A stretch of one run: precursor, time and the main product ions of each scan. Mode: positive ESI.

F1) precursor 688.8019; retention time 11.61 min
large (above 25% of base peak): m/z 687.130, 686.795

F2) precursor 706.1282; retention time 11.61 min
large (above 25% of base peak): m/z 687.130, 686.797, 687.464
medium (5-25%): m/z 687.799, 688.133

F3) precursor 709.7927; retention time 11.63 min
large (above 25% of base peak): m/z 687.130, 686.796, 687.465
medium (5-25%): m/z 687.799, 688.134, 706.476, 706.807
small (below 5%): m/z 706.139, 688.465

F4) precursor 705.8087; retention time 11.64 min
large (above 25% of base peak): m/z 687.131, 686.795, 687.463, 705.806
medium (5-25%): m/z 687.798, 688.138
small (below 5%): m/z 226.952, 688.469, 365.138

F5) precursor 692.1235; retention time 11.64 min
large (above 25% of base peak): m/z 688.467, 688.804, 692.124, 688.135
medium (5-25%): m/z 689.134, 226.951, 687.808, 687.464, 687.125, 216.924, 681.121
small (below 5%): m/z 158.965, 667.781, 668.126, 423.183, 218.923, 689.499, 621.406

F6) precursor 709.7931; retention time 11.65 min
large (above 25% of base peak): m/z 687.130, 686.796, 687.465, 687.799
medium (5-25%): m/z 706.141, 688.135, 706.478, 706.810
small (below 5%): m/z 688.467, 707.479, 707.152

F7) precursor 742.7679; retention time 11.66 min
large (above 25% of base peak): m/z 687.130, 686.796, 687.466, 687.797
medium (5-25%): m/z 688.130, 226.953
small (below 5%): m/z 739.818, 688.482, 158.964, 740.483, 337.100

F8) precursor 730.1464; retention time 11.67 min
large (above 25% of base peak): m/z 686.794, 687.130, 730.150, 687.464
medium (5-25%): m/z 687.800, 705.809, 706.141, 705.480, 706.476, 226.953, 158.964, 688.138
small (below 5%): m/z 686.423, 706.812, 90.979, 474.794, 265.965, 117.959

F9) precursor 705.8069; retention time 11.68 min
large (above 25% of base peak): m/z 687.131, 686.796, 705.805, 687.465
medium (5-25%): m/z 687.798, 688.136
small (below 5%): m/z 226.949

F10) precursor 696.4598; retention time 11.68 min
large (above 25% of base peak): m/z 696.462
medium (5-25%): m/z 158.964, 226.950, 681.130, 693.447, 408.255
small (below 5%): m/z 216.922, 496.327, 681.792, 350.216, 692.783, 680.799, 437.777, 466.297, 561.363, 445.280, 437.279, 387.232

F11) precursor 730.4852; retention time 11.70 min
large (above 25% of base peak): m/z 687.131, 730.484, 686.795, 687.462
medium (5-25%): m/z 705.474, 687.799, 226.951, 706.140, 705.800, 706.487, 688.135, 706.812, 158.964, 707.149
small (below 5%): m/z 686.450, 216.921, 287.139, 686.723

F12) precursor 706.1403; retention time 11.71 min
large (above 25% of base peak): m/z 687.130, 706.141, 686.797, 687.465
medium (5-25%): m/z 687.797, 688.133
small (below 5%): m/z 365.132, 688.465

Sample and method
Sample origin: Homo sapiens
Instrument: maXis
Clinical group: pregnant
Treatment: before probiotic supplement
Material: rectal swab
Method: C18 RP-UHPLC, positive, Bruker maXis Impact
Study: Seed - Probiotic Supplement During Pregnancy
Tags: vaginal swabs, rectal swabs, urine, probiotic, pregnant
